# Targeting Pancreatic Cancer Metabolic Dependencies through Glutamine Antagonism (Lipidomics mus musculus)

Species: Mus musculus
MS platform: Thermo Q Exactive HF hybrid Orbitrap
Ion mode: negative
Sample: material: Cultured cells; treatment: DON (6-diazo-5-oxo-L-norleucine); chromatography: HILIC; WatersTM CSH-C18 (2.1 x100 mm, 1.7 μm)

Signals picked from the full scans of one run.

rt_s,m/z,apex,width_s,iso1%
416,743.488,1.0e4,10,51
419,717.473,1.5e4,8,53
424,357.317,1.9e4,7,25
424,937.508,7.4e3,7,53
431,901.523,3.1e4,8,52
431,983.526,1.0e4,8,46
432,904.497,1.0e4,9,44
432,877.478,9.3e3,8,51
433,719.488,4.3e4,8,39
434,564.345,3.0e4,8,38
434,591.404,1.2e4,10,43
434,845.509,1.1e4,8,55
436,963.523,7.4e3,8,63
438,831.504,1.1e4,17,58
445,738.530,6.5e3,8,44
446,857.520,6.0e3,12,-
448,617.420,2.3e4,14,40
448,719.536,6.4e3,7,-
449,909.511,6.4e3,8,54
450,827.507,2.2e4,8,43
450,830.482,7.9e3,8,37
450,803.463,6.1e3,8,42
452,845.535,7.4e3,9,-
452,846.538,6.6e3,7,-
453,393.295,6.2e3,33,-
454,869.520,9.3e3,7,42
456,720.486,6.1e3,16,56
457,734.499,3.8e4,10,45
457,831.505,3.1e4,8,43
458,1151.708,1.4e4,8,66
459,795.520,3.6e4,8,46
459,820.189,9.3e3,7,53
462,810.531,1.1e4,7,43
463,643.435,1.6e4,26,44
466,393.294,5.9e3,30,-
467,821.536,3.8e4,9,54
470,857.520,4.1e4,8,47
471,881.520,5.2e4,8,58
471,760.515,4.5e4,10,48
473,831.504,5.8e4,8,48
473,913.507,6.5e3,7,-
474,748.515,8.0e3,32,53
476,927.382,7.5e3,7,67
476,781.489,6.0e3,9,57
478,836.546,1.3e4,8,50
478,535.304,1.1e4,8,30
482,797.536,9.9e3,8,34
482,853.523,9.1e3,11,40
482,469.029,8.4e3,5,-
483,806.499,2.2e4,7,-
483,553.875,1.4e4,26,19
484,907.536,4.8e4,9,59
484,869.520,1.5e4,8,48
484,939.524,6.5e3,8,57
486,841.525,1.8e4,7,51
494,889.508,1.4e4,9,42
494,666.473,6.2e3,8,-
495,832.515,3.2e4,12,-
496,867.541,5.3e4,9,53
496,949.544,6.8e3,9,42
500,786.530,2.6e4,9,41
501,831.504,7.1e3,7,-
503,761.518,1.1e4,9,21
504,939.523,4.4e4,7,46
504,1021.527,1.6e4,7,52
504,942.498,1.1e4,7,57
504,915.480,1.0e4,8,49
504,774.530,9.3e3,37,-
504,977.469,6.0e3,7,43
505,1007.511,7.4e3,8,64
507,732.483,3.1e4,9,39
507,997.526,1.1e4,10,56
508,915.523,3.6e4,9,50
508,918.498,8.9e3,9,52
508,891.479,8.2e3,10,83
508,983.511,7.4e3,12,41
509,693.472,2.3e4,8,33
511,734.477,7.8e3,7,-
511,821.535,6.2e3,10,-
512,759.519,2.4e4,10,38
513,409.311,8.7e3,8,31
516,736.526,1.2e4,5,-
516,836.547,1.2e4,8,44
516,659.514,9.8e3,6,37
516,818.530,6.1e3,6,-
517,719.535,4.1e4,8,37
517,801.539,2.2e4,8,43
517,815.555,1.9e4,9,46
517,782.499,1.7e4,8,64
517,951.524,1.2e4,9,46
517,709.507,9.8e3,8,38
517,855.541,7.8e3,8,54
518,812.546,2.6e4,9,56
518,1047.542,2.1e4,9,58
518,968.513,1.6e4,12,48
518,941.494,1.5e4,9,-
518,1033.527,1.2e4,9,62
518,1003.485,8.9e3,9,66
518,1115.529,8.7e3,9,47
518,1023.498,7.9e3,6,56
518,1129.545,7.9e3,9,51
518,1050.518,6.3e3,9,51
520,786.530,2.9e4,10,43
520,1026.471,6.3e3,9,39
521,758.499,5.3e4,13,45
521,780.481,9.5e3,13,42
522,797.535,1.2e4,22,61
524,713.131,6.4e3,9,131
524,764.546,6.2e3,8,37
525,909.551,5.5e4,9,50
525,739.489,2.4e4,7,33
525,712.470,2.0e4,9,41
525,774.460,1.1e4,7,39
525,790.486,8.6e3,7,46
525,821.493,7.5e3,8,51
525,393.295,6.6e3,23,-
526,804.502,4.2e4,8,42
526,818.517,3.8e4,8,49
526,808.515,2.1e4,14,42
526,886.505,2.0e4,8,46
526,662.477,1.2e4,8,54
526,872.489,1.2e4,8,47
526,794.473,1.1e4,8,36
526,748.514,1.1e4,10,39
526,900.521,9.4e3,8,54
530,807.504,1.7e4,8,-
533,862.563,1.9e4,7,51
535,769.504,1.3e4,8,50
537,827.507,1.0e4,15,45
537,844.547,9.0e3,7,-
537,720.520,8.0e3,8,48
538,841.570,4.5e4,8,43
538,845.520,4.1e4,8,47
538,827.554,3.9e4,9,41
538,909.557,2.4e4,9,45
538,735.522,2.1e4,8,28
538,895.539,1.7e4,8,60
538,923.574,1.1e4,8,60
538,797.513,1.0e4,8,35
538,991.561,7.4e3,8,58
538,977.545,7.0e3,8,60
538,813.539,6.8e3,5,-
538,819.495,6.6e3,8,-
538,820.500,6.3e3,4,-
539,861.542,2.2e4,14,18
539,685.530,1.7e4,7,32
539,363.327,1.3e4,11,25
539,817.525,1.2e4,9,53
539,941.538,1.1e4,16,71
539,867.541,8.8e3,8,50
541,774.530,1.0e4,14,52
541,821.536,1.0e4,7,44
542,746.507,3.9e4,16,27
543,759.503,1.0e4,13,-
543,721.504,6.9e3,8,-
545,830.517,6.2e4,9,48
545,844.533,5.8e4,9,42
545,765.504,3.4e4,9,44
545,912.521,3.1e4,9,41
545,738.486,2.9e4,9,41
545,688.493,1.6e4,9,37
545,898.505,1.5e4,9,54
545,926.536,1.4e4,9,44
545,847.508,1.3e4,9,46
545,816.502,1.2e4,9,50
545,980.508,9.2e3,9,82
545,994.523,9.1e3,9,54
545,823.463,8.1e3,8,36
545,795.520,6.7e3,12,55
546,820.489,1.5e4,9,41
546,800.476,1.3e4,9,41
546,902.495,6.1e3,13,54
549,746.535,6.1e3,10,55
550,893.556,1.8e4,12,59
550,543.438,7.2e3,9,-
552,871.535,4.0e4,10,55
552,965.539,1.9e4,9,63
552,553.875,1.1e4,13,-
554,784.514,1.0e4,18,-
554,843.540,9.8e3,9,-
554,1047.542,7.9e3,8,64
554,797.535,7.3e3,8,-
555,798.530,1.0e4,8,36
556,828.564,2.8e4,9,50
558,792.521,2.2e4,12,75
559,745.551,1.0e4,8,43
559,841.570,7.3e3,6,37
559,827.555,6.2e3,8,-
560,796.572,8.5e3,9,44
562,829.522,8.1e3,9,-
563,941.539,1.6e4,9,59
563,1023.542,6.5e3,10,41
564,856.533,4.2e4,9,49
564,870.549,3.7e4,9,51
564,821.519,3.0e4,10,53
564,764.502,1.9e4,9,-
564,952.552,1.1e4,8,45
564,826.492,1.0e4,9,36
564,846.505,9.9e3,9,81
564,924.521,8.2e3,9,73
564,1020.539,6.4e3,8,54
565,775.533,4.1e4,9,25
565,791.520,1.9e4,9,-
565,938.537,1.6e4,9,57
565,873.524,9.0e3,8,45
565,842.517,8.6e3,9,35
565,714.509,8.5e3,9,46
565,1006.524,7.0e3,8,52
567,619.435,2.9e4,12,36
567,539.860,2.4e4,7,-
567,469.854,2.4e4,9,-
567,553.911,2.3e4,9,-
567,651.913,2.0e4,9,-
567,422.932,1.8e4,8,-
567,609.902,1.3e4,10,-
568,760.493,2.5e4,8,50
568,808.514,9.2e3,8,53
571,833.520,3.0e4,8,37
571,766.506,7.8e3,16,-
572,735.567,4.9e4,8,39
572,569.454,3.2e4,8,40
572,753.543,1.9e4,8,52
572,542.435,1.6e4,8,36
572,566.479,1.0e4,7,39
572,771.519,1.0e4,20,-
573,758.499,1.6e4,12,45
573,824.546,1.1e4,9,55
573,721.551,6.9e3,8,37
575,750.530,1.7e4,10,49
575,906.549,6.2e3,9,51
576,953.537,8.2e3,8,-
577,909.552,6.1e3,13,-
578,847.535,5.0e4,9,51
578,784.515,1.8e4,14,44
578,967.554,1.2e4,10,69
578,925.546,1.2e4,8,51
578,393.294,7.8e3,99,-
580,746.499,1.2e4,9,46
581,819.541,2.3e4,10,49
581,485.364,1.8e4,8,41
581,553.875,1.4e4,8,-
581,864.577,1.1e4,9,52
581,923.526,7.9e3,9,-
582,855.538,3.0e4,10,-
582,660.462,1.1e4,9,40
582,858.513,1.0e4,10,41
582,831.494,9.8e3,8,59
582,841.521,6.8e3,9,-
584,747.520,2.3e4,12,-
584,897.551,1.4e4,9,78
584,937.542,1.0e4,17,-
584,822.588,7.0e3,8,44
585,766.562,2.1e4,8,43
586,727.454,8.1e3,16,40
586,810.530,6.8e3,16,-
588,856.534,2.6e4,18,45
588,791.520,1.3e4,18,-
588,502.969,7.3e3,216,-
588,846.505,6.4e3,10,-
588,842.519,6.4e3,18,39
589,938.538,1.3e4,17,43
589,718.504,1.1e4,9,51
589,393.295,6.5e3,18,-
590,951.559,3.9e4,10,56
590,1033.563,1.2e4,10,60
590,954.534,9.9e3,10,59
592,927.515,9.8e3,10,60
592,746.535,7.8e3,13,40
592,1019.547,7.2e3,16,-
593,761.582,2.8e4,14,58
593,772.515,8.8e3,14,-
593,710.478,7.6e3,8,50
593,989.506,6.4e3,10,-
594,695.466,7.2e3,12,34
595,733.551,2.1e4,9,42
595,829.570,1.4e4,9,49
595,776.545,1.2e4,25,-
597,895.572,2.7e4,13,54
597,894.207,1.0e4,9,69
597,720.520,7.1e3,8,45
597,941.539,6.9e3,9,65
598,800.547,1.4e4,18,49
598,792.577,7.2e3,9,47
598,351.327,6.3e3,8,-
599,733.504,1.1e4,17,40
601,671.467,4.8e4,22,45
601,768.519,6.7e3,9,57
601,756.564,6.5e3,8,-
602,822.567,8.5e3,8,61
603,818.518,6.1e3,8,30
605,686.477,4.1e4,9,46
605,847.535,2.0e4,14,49
605,748.514,1.4e4,10,45
605,736.514,1.0e4,9,50
605,832.534,6.3e3,6,42
606,830.518,8.4e3,10,40
606,794.536,6.6e3,10,53
607,844.533,6.1e3,14,58
609,799.551,1.8e4,12,-
609,824.546,6.1e3,8,45
610,838.562,3.6e4,8,56
610,553.875,2.0e4,8,-
610,759.520,8.5e3,16,44
610,539.860,6.4e3,12,-
612,818.497,9.2e3,9,52
612,917.494,8.4e3,13,44
612,944.513,6.5e3,17,47
612,1009.527,6.2e3,12,61
614,784.515,2.1e4,9,48
614,991.554,1.8e4,9,55
615,845.556,1.4e4,16,63
615,1023.542,9.1e3,12,50
616,941.539,2.9e4,12,47
616,761.583,1.9e4,9,54
619,708.519,1.3e4,8,47
619,873.551,8.8e3,12,63
619,848.583,8.1e3,7,47
619,790.522,6.9e3,9,-
620,792.577,9.0e3,9,55
620,804.539,6.3e3,8,-
622,809.520,1.5e4,9,55
625,762.530,1.9e4,10,49
625,912.571,1.3e4,10,34
625,847.536,9.4e3,9,-
625,844.534,9.2e3,10,42
625,858.549,9.1e3,9,37
627,864.577,3.2e4,14,53
628,967.555,2.5e4,9,53
628,1049.558,7.3e3,10,58
628,970.530,6.2e3,9,53
631,856.512,2.7e4,9,62
631,938.515,8.8e3,10,85
631,857.556,7.8e3,12,-
636,869.557,2.2e4,8,48
637,826.562,8.8e3,14,46
637,416.954,6.1e3,99,-
640,933.504,6.1e3,9,49
641,873.551,3.6e4,8,43
641,893.494,1.4e4,10,49
641,985.526,1.2e4,9,52
641,734.535,1.1e4,32,-
641,712.493,9.4e3,16,-
641,955.485,8.5e3,10,78
641,830.554,6.6e3,22,-
641,975.497,6.5e3,10,54
642,917.539,6.1e4,10,52
642,999.542,1.8e4,10,59
642,920.513,1.6e4,26,-
642,903.523,9.7e3,10,54
642,1081.545,7.2e3,13,54
642,1067.529,7.2e3,10,73
644,840.577,3.0e4,9,43
644,697.482,7.5e3,40,-
644,772.551,6.7e3,9,62
645,792.577,1.1e4,9,52
648,845.556,1.4e4,10,49
650,720.498,1.9e4,8,-
650,736.493,9.3e3,10,53
652,798.566,3.4e4,9,51
652,772.514,6.3e3,9,46
654,847.535,6.8e3,8,52
655,776.545,5.6e4,21,46
657,929.537,1.8e4,10,45
657,886.019,1.1e4,8,-
657,553.875,1.1e4,8,-
657,862.004,7.9e3,12,-
657,626.500,7.2e3,5,-
657,911.616,6.6e3,6,-
657,1109.484,6.5e3,9,-
658,970.528,4.3e4,9,56
658,943.511,4.1e4,8,57
658,1035.541,3.6e4,8,49
658,919.510,3.1e4,10,-
658,953.538,2.8e4,8,54
658,761.581,2.8e4,8,47
658,946.529,2.4e4,14,55
658,1005.500,2.4e4,9,58
658,508.349,2.3e4,49,-
658,1117.543,2.2e4,8,57
658,983.518,2.0e4,8,49
658,1131.559,1.9e4,10,51
658,1025.513,1.7e4,8,50
658,1052.532,1.5e4,8,52
658,1027.481,1.5e4,8,78
658,1043.539,1.3e4,9,64
658,1001.512,1.2e4,14,61
658,629.475,1.1e4,8,-
658,1019.539,1.0e4,6,50
658,1199.546,9.7e3,10,80
658,852.577,9.2e3,8,68
658,1107.515,8.8e3,10,-
658,910.569,8.7e3,8,-
658,1004.486,8.6e3,9,-
658,1125.542,8.3e3,8,77
658,1213.562,6.8e3,8,-
658,559.400,6.3e3,5,-
658,860.591,6.3e3,10,-
658,509.147,6.3e3,10,-
659,1025.557,4.2e4,13,65
659,774.566,4.1e4,9,47
